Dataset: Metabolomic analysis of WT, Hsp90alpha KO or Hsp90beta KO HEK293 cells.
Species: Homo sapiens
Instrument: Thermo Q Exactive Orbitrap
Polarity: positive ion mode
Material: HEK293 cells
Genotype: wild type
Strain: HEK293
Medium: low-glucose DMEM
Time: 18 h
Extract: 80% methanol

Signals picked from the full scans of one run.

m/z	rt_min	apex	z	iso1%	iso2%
578.098	13.27	2.6e4	-	-	-
526.032	13.29	8.5e4	-	-	-
357.249	13.29	7.3e4	-	-	-
546.998	13.29	6.0e4	-	-	-
335.634	13.29	3.9e4	-	-	-
237.196	13.29	3.2e4	-	-	-
137.059	13.29	2.9e4	-	-	-
223.058	13.31	5.5e4	-	-	-
247.094	13.34	2.0e5	1	15	-
280.113	13.34	1.3e5	1	14	-
154.061	13.34	2.8e4	-	-	-
916.018	13.36	2.7e4	-	-	-
364.101	13.38	4.1e4	-	-	-
912.004	13.40	1.1e5	1	36	41
195.977	13.40	4.6e4	-	-	-
102.045	13.40	2.6e4	-	-	-
917.021	13.42	1.2e5	1	29	-
524.969	13.42	4.5e4	-	-	-
915.014	13.42	4.2e4	-	-	-
939.002	13.42	3.8e4	-	-	-
408.019	13.44	2.7e5	-	-	-
409.022	13.44	1.2e5	-	-	-
502.986	13.44	8.5e4	-	-	-
252.110	13.44	5.3e4	-	-	-
814.027	13.44	4.0e4	-	-	-
809.011	13.44	2.7e4	-	-	-
142.134	13.44	2.6e4	-	-	-
426.049	13.46	2.6e5	-	-	-
744.082	13.46	2.1e5	1	23	11
831.054	13.46	4.1e4	-	-	-
749.100	13.46	3.4e4	-	-	-
933.984	13.46	3.1e4	-	-	-
426.991	13.48	2.7e5	1	15	27
432.008	13.48	2.1e5	1	11	-
430.001	13.48	6.7e4	-	-	-
431.004	13.48	3.4e4	-	-	-
130.155	13.48	2.5e4	-	-	-
362.062	13.50	7.4e4	-	-	-
448.973	13.50	3.4e4	-	-	-
453.989	13.50	2.9e4	-	-	-
177.051	13.52	1.6e5	-	-	-
645.130	13.52	6.6e4	1	29	-
134.045	13.54	1.1e5	-	-	-
199.032	13.54	5.2e4	-	-	-
375.114	13.56	3.2e4	-	-	-
263.087	13.61	5.4e4	-	-	-
299.006	13.61	4.3e4	-	-	-
179.048	13.63	1.7e5	-	-	-
176.037	13.63	8.4e4	-	-	-
351.150	13.63	5.0e4	-	-	-
274.014	13.65	1.3e5	-	-	-
243.158	13.65	1.0e5	-	-	-
348.140	13.65	2.6e4	-	-	-
408.038	13.67	6.7e4	-	-	-
291.532	13.67	3.8e4	-	-	-
110.071	13.67	2.6e4	-	-	-
277.024	13.69	2.5e5	-	-	-
711.135	13.69	5.3e4	-	-	-
613.225	13.69	3.0e4	-	-	-
328.019	13.69	2.6e4	-	-	-
153.287	13.71	5.2e4	-	-	-
407.035	13.73	1.4e5	-	-	-
292.009	13.73	1.4e5	-	-	-
968.223	13.73	4.1e4	2	63	-
919.234	13.73	3.3e4	1	59	-
669.079	13.73	2.8e4	-	-	-
735.093	13.73	2.8e4	-	-	-
243.659	13.73	2.8e4	-	-	-
130.164	13.73	2.6e4	-	-	-
426.007	13.75	1.3e5	-	-	-
484.116	13.75	3.6e4	-	-	-
191.139	13.75	3.5e4	-	-	-
733.117	13.75	3.1e4	-	-	-
809.112	13.75	3.0e4	-	-	-
192.050	13.77	5.0e4	-	-	-
175.119	13.77	2.7e4	-	-	-
136.021	13.79	2.9e4	-	-	-
651.113	13.81	2.7e4	-	-	-
395.086	13.83	2.2e5	1	13	-
308.038	13.83	7.1e4	-	-	-
657.122	13.83	6.4e4	1	30	-
556.137	13.83	3.8e4	-	-	-
431.024	13.83	3.4e4	-	-	-
512.165	13.83	3.0e4	-	-	-
130.164	13.86	2.9e4	-	-	-
337.045	13.86	2.6e4	-	-	-
187.000	13.88	3.5e4	-	-	-
195.977	13.88	2.8e4	-	-	-
339.052	13.90	6.7e4	-	-	-
270.058	13.90	6.5e4	-	-	-
190.010	13.90	6.4e4	-	-	-
211.992	13.90	5.1e4	-	-	-
219.977	13.90	3.7e4	-	-	-
208.982	13.90	3.0e4	-	-	-
184.060	13.90	2.7e4	-	-	-
238.038	13.92	1.8e5	-	-	-
157.133	13.92	2.6e4	-	-	-
347.023	13.94	2.6e4	-	-	-
467.997	13.96	5.1e4	-	-	-
917.249	13.96	4.0e4	-	-	-
102.132	13.96	3.7e4	-	-	-
172.060	13.96	2.7e4	-	-	-
590.089	13.98	7.9e4	1	23	-
442.146	13.98	5.8e4	-	-	-
241.082	13.98	3.3e4	-	-	-
488.164	13.98	3.2e4	-	-	-
259.092	14.00	1.4e5	1	15	-
343.053	14.03	1.1e5	-	-	-
609.188	14.03	1.0e5	1	33	-
257.180	14.03	9.3e4	-	-	-
299.085	14.03	8.8e4	-	-	-
408.161	14.03	7.9e4	-	-	-
581.193	14.03	6.9e4	1	33	-
626.215	14.03	5.0e4	-	-	-
452.151	14.03	4.1e4	-	-	-
596.109	14.03	4.0e4	-	-	-
322.124	14.03	3.7e4	-	-	-
612.181	14.03	3.6e4	-	-	-
653.152	14.03	3.2e4	-	-	-
575.047	14.03	2.6e4	-	-	-
437.187	14.05	9.9e4	1	22	-
287.087	14.05	8.8e4	-	-	-
349.061	14.05	7.1e4	-	-	-
350.155	14.05	4.7e4	-	-	-
158.045	14.05	4.2e4	-	-	-
373.911	14.05	3.0e4	-	-	-
320.108	14.05	2.8e4	-	-	-
364.050	14.07	2.1e5	-	-	-
447.039	14.07	1.4e5	-	-	-
358.029	14.07	9.4e4	-	-	-
189.135	14.07	3.9e4	-	-	-
251.160	14.07	3.7e4	-	-	-
130.154	14.07	2.7e4	-	-	-
567.178	14.09	1.6e5	1	23	-
414.884	14.09	2.6e4	-	-	-
115.087	14.11	2.2e5	-	-	-
155.079	14.11	7.2e4	-	-	-
240.925	14.13	8.4e4	-	-	-
355.018	14.13	6.8e4	-	-	-
589.160	14.13	4.7e4	-	-	-
161.128	14.15	1.7e5	-	-	-
369.005	14.15	5.8e4	-	-	-
330.073	14.17	1.2e5	-	-	-
183.975	14.17	7.0e4	-	-	-
416.872	14.17	5.8e4	-	-	-
640.045	14.17	3.8e4	-	-	-
307.051	14.17	3.7e4	-	-	-
438.855	14.17	2.8e4	-	-	-
362.985	14.17	2.6e4	-	-	-
142.948	14.20	2.5e5	-	-	-
206.055	14.20	5.1e4	-	-	-
553.162	14.20	3.6e4	-	-	-
130.164	14.20	2.6e4	-	-	-
164.930	14.22	4.6e4	-	-	-
134.045	14.24	4.9e4	-	-	-
291.082	14.24	4.5e4	-	-	-
293.035	14.24	3.0e4	-	-	-
391.013	14.24	2.8e4	-	-	-
378.057	14.28	5.2e4	-	-	-
612.127	14.30	6.8e4	1	23	-
262.897	14.30	2.7e4	-	-	-
356.075	14.32	2.5e5	1	13	-
183.965	14.32	7.4e4	-	-	-
471.030	14.32	4.3e4	-	-	-
231.061	14.32	3.6e4	-	-	-
711.126	14.32	3.1e4	-	-	-
278.069	14.34	2.9e5	1	13	-
142.939	14.34	1.1e5	-	-	-
466.013	14.34	7.8e4	-	-	-
262.888	14.34	3.8e4	-	-	-
449.048	14.37	3.7e5	1	18	6
137.983	14.37	5.7e4	-	-	-
252.977	14.37	3.0e4	-	-	-
781.231	14.39	1.8e5	1	24	14
133.028	14.39	6.4e4	-	-	-
448.045	14.39	5.9e4	-	-	-
248.021	14.39	3.9e4	-	-	-
257.932	14.39	2.8e4	-	-	-
259.021	14.41	6.1e4	-	-	-
563.949	14.41	4.1e4	-	-	-
282.048	14.41	3.0e4	-	-	-
199.039	14.41	2.9e4	-	-	-
260.001	14.41	2.7e4	-	-	-
933.016	14.41	2.6e4	-	-	-
746.097	14.41	2.6e4	-	-	-
487.985	14.43	1.9e5	-	-	-
488.989	14.43	1.0e5	-	-	-
775.211	14.43	8.2e4	1	31	18
152.056	14.43	4.8e4	-	-	-
990.986	14.43	2.6e4	-	-	-
283.052	14.45	1.6e5	-	-	-
300.078	14.45	9.6e4	-	-	-
612.104	14.45	7.7e4	-	-	-
277.032	14.45	6.9e4	-	-	-
617.120	14.45	4.9e4	-	-	-
523.971	14.45	4.5e4	-	-	-
299.014	14.45	3.9e4	-	-	-
528.987	14.45	3.5e4	-	-	-
606.084	14.45	2.9e4	-	-	-
249.079	14.45	2.8e4	-	-	-
